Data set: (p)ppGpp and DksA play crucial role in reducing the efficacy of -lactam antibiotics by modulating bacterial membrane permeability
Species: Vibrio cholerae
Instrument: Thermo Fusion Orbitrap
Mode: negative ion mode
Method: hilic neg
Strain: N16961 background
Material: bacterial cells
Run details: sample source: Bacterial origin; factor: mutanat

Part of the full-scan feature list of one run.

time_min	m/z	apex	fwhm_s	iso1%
0.05	167.8366	2.9e4	6	-
0.05	136.8618	1.8e4	11	-
0.05	169.8335	1.6e4	8	-
0.08	123.9019	4.3e4	11	-
0.08	125.8990	1.5e4	10	-
0.14	232.9755	4.6e4	43	-
0.14	305.0822	1.7e4	7	-
0.14	166.8365	6.5e3	21	-
0.14	231.9786	5.5e3	19	-
0.17	218.9598	9.4e3	35	-
0.20	213.0558	1.4e4	9	-
0.20	160.8436	1.3e4	35	-
0.23	220.8533	1.3e4	44	-
0.23	446.6223	7.3e3	41	-
0.26	184.8864	9.3e3	23	-
0.26	186.8835	6.8e3	28	-
0.32	187.8609	6.9e3	35	-
0.35	158.8466	1.3e4	37	-
0.35	346.8071	5.1e3	44	-
0.38	222.8503	1.1e4	41	-
0.38	142.0508	4.8e3	39	-
0.44	270.8798	5.2e3	46	-
0.47	282.9032	5.0e3	12	-
0.49	280.8196	5.2e3	28	-
0.49	414.8505	5.2e3	37	-
0.52	129.9756	6.4e3	28	-
0.55	354.7522	6.1e3	37	-
0.55	192.8633	5.2e3	34	-
0.55	426.6874	5.1e3	25	-
0.55	670.4149	4.8e3	23	-
0.58	85.9994	5.9e3	39	-
0.58	748.3411	5.2e3	18	-
0.58	650.5221	5.1e3	16	-
0.58	348.8045	5.1e3	23	-
0.61	169.8770	7.9e3	23	-
0.64	206.1632	5.5e3	30	-
0.64	676.4050	5.2e3	16	-
0.64	352.7940	5.2e3	43	-
0.70	430.6742	5.8e3	43	-
0.70	143.9912	5.2e3	9	-
0.70	200.1737	5.2e3	32	-
0.70	636.4170	4.8e3	16	-
0.76	194.9058	1.2e4	11	-
0.76	296.8825	5.9e3	14	-
0.76	498.6618	5.4e3	44	-
0.76	294.9242	5.2e3	34	-
0.76	298.7520	4.8e3	11	-
0.76	296.7598	4.8e3	11	-
0.79	158.9117	8.0e3	44	-
0.79	416.8475	5.6e3	14	-
0.79	368.8568	5.3e3	43	-
0.82	117.9285	2.5e4	11	-
0.82	115.9205	2.0e4	14	-
0.82	114.9339	1.0e4	11	-
0.82	177.9031	9.8e3	9	-
0.82	190.8610	6.6e3	7	-
0.85	255.8222	5.0e4	7	-
0.85	257.8193	4.3e4	9	-
0.85	259.8164	1.6e4	9	-
0.85	118.9267	9.3e3	11	-
0.85	135.9023	7.5e3	7	-
0.88	321.2109	4.7e4	5	-
0.88	367.2312	3.6e4	7	-
0.88	489.2776	3.3e4	9	-
0.88	391.1562	2.8e4	5	-
0.88	415.1300	2.7e4	7	-
0.88	381.2466	2.0e4	7	-
0.88	433.2151	1.4e4	7	-
0.91	363.1250	5.3e4	7	-
0.91	425.2579	4.8e4	7	-
0.91	349.1092	3.7e4	7	-
0.91	657.4503	3.7e4	7	-
0.91	395.1299	3.0e4	7	-
0.91	385.1014	2.5e4	7	-
0.91	279.1638	2.1e4	7	-
0.91	355.1954	1.9e4	7	-
0.91	653.3019	1.3e4	7	-
0.91	583.2600	7.5e3	7	-
0.94	441.2528	5.0e4	7	-
0.97	339.2538	4.8e4	5	-
0.97	118.9924	4.2e4	7	-
0.97	843.4800	3.5e4	7	-
0.97	240.0515	2.6e4	5	-
0.97	743.4881	2.5e4	7	-
0.97	672.4556	1.8e4	5	48
1.00	250.1450	5.3e4	12	-
1.00	793.4200	4.1e4	7	-
1.00	761.4980	1.7e4	5	-
1.00	686.4705	1.5e4	7	-
1.03	327.2541	4.2e4	9	-
1.06	277.1449	3.5e4	12	-
1.06	314.0780	2.4e4	7	-
1.09	313.2386	5.2e4	9	-
1.09	221.1548	5.1e4	11	-
1.09	574.4229	3.6e4	11	-
1.09	277.1662	2.7e4	9	-
1.09	529.4232	2.6e4	7	-
1.12	179.0713	5.0e4	5	-
1.12	575.2862	4.9e4	7	-
1.12	224.0280	3.0e4	12	-
1.12	565.2202	2.7e4	9	-
1.12	255.1962	2.1e4	12	-
1.12	207.1390	1.7e4	12	-
1.12	285.2433	1.2e4	11	-
1.14	270.2080	4.3e4	9	-
1.14	126.0171	3.2e4	16	-
1.14	395.2437	3.2e4	11	-
1.14	158.0610	3.1e4	12	-
1.14	311.2229	1.9e4	5	-
1.17	166.0403	4.2e4	7	-
1.17	225.1497	4.0e4	7	-
1.17	198.0408	2.7e4	7	-
1.17	531.2601	2.7e4	7	-
1.17	167.0373	2.5e4	9	-
1.20	505.2083	5.5e4	7	-
1.20	199.8050	5.4e4	16	-
1.20	209.1547	4.7e4	7	-
1.20	567.2349	4.1e4	7	-
1.20	136.0402	3.8e4	9	-
1.20	119.9468	2.7e4	7	-
1.20	285.2073	2.7e4	11	-
1.20	132.9000	2.5e4	21	-
1.20	137.9178	2.4e4	7	-
1.20	155.0712	2.3e4	14	-
1.20	137.8917	1.5e4	21	-
1.20	545.2394	1.1e4	7	-
1.20	150.0018	1.1e4	46	-
1.20	315.1452	9.2e3	12	-
1.23	110.8988	5.1e4	18	-
1.23	118.9306	4.7e4	11	-
1.23	369.2202	3.1e4	7	-
1.23	115.0035	2.5e4	11	-
1.23	113.0606	2.2e4	12	-
1.23	199.1340	2.1e4	12	-
1.23	185.0819	2.0e4	11	-
1.23	305.1608	1.9e4	7	-
1.23	164.0352	1.5e4	9	-
1.23	141.0920	1.5e4	11	-
1.23	99.0450	1.4e4	14	-
1.23	108.0215	7.6e3	9	-
1.23	91.0300	7.3e3	37	-
1.23	167.8775	7.3e3	25	-
1.26	812.4865	3.2e4	11	-
1.26	257.1759	3.2e4	7	-
1.26	317.1607	2.1e4	7	-
1.26	744.4825	1.4e4	7	-
1.26	329.1608	1.3e4	11	-
1.26	289.1658	1.3e4	7	-
1.26	375.2027	1.2e4	9	-
1.26	227.1290	1.2e4	14	-
1.26	201.1133	1.2e4	9	-
1.26	241.1083	1.0e4	7	-
1.26	85.0293	9.8e3	39	-
1.26	164.0716	7.3e3	37	-
1.26	359.1714	7.3e3	7	-
1.29	786.4702	3.3e4	9	-
1.29	177.0557	3.0e4	9	-
1.29	185.1183	2.4e4	9	-
1.29	175.0247	2.2e4	5	-
1.29	235.0457	2.2e4	7	-
1.29	784.4539	2.0e4	7	-
1.29	173.1183	1.9e4	9	-
1.29	259.1553	1.8e4	7	-
1.29	247.0097	1.8e4	5	-
1.29	243.1240	1.4e4	7	-
1.29	261.1345	1.3e4	9	-
1.29	331.1765	1.1e4	11	-
1.29	257.1397	9.9e3	7	-
1.29	213.1133	9.7e3	11	-
1.29	299.1502	8.9e3	9	-
1.29	201.0768	8.3e3	7	-
1.29	327.1814	7.8e3	9	-
1.29	159.0661	7.3e3	18	-
1.32	548.2399	5.3e4	7	-
1.32	157.0869	4.3e4	12	-
1.32	576.2713	4.2e4	7	-
1.32	159.1025	3.8e4	9	-
1.32	468.2372	3.2e4	7	-
1.32	80.9166	2.7e4	7	-
1.32	78.9187	2.6e4	7	-
1.32	466.2578	2.4e4	5	-
1.32	171.0661	2.4e4	7	-
1.32	165.0556	2.1e4	12	-
1.32	199.0976	1.9e4	9	-
1.32	349.1062	1.5e4	7	-
1.32	112.0402	1.3e4	7	-
1.32	127.0763	1.2e4	21	-
1.32	273.1345	1.1e4	7	-
1.32	287.1502	1.1e4	9	-
1.32	215.0926	1.0e4	9	-
1.32	173.0818	9.3e3	12	-
1.32	74.0245	7.9e3	41	-
1.32	116.0796	5.9e3	37	-
1.35	145.0141	4.8e4	9	-
1.35	224.1657	3.8e4	7	-
1.35	199.0725	3.4e4	5	-
1.35	524.1955	3.2e4	7	-
1.35	526.2110	3.2e4	7	-
1.35	126.9969	2.8e4	11	-
1.35	161.0818	2.6e4	7	-
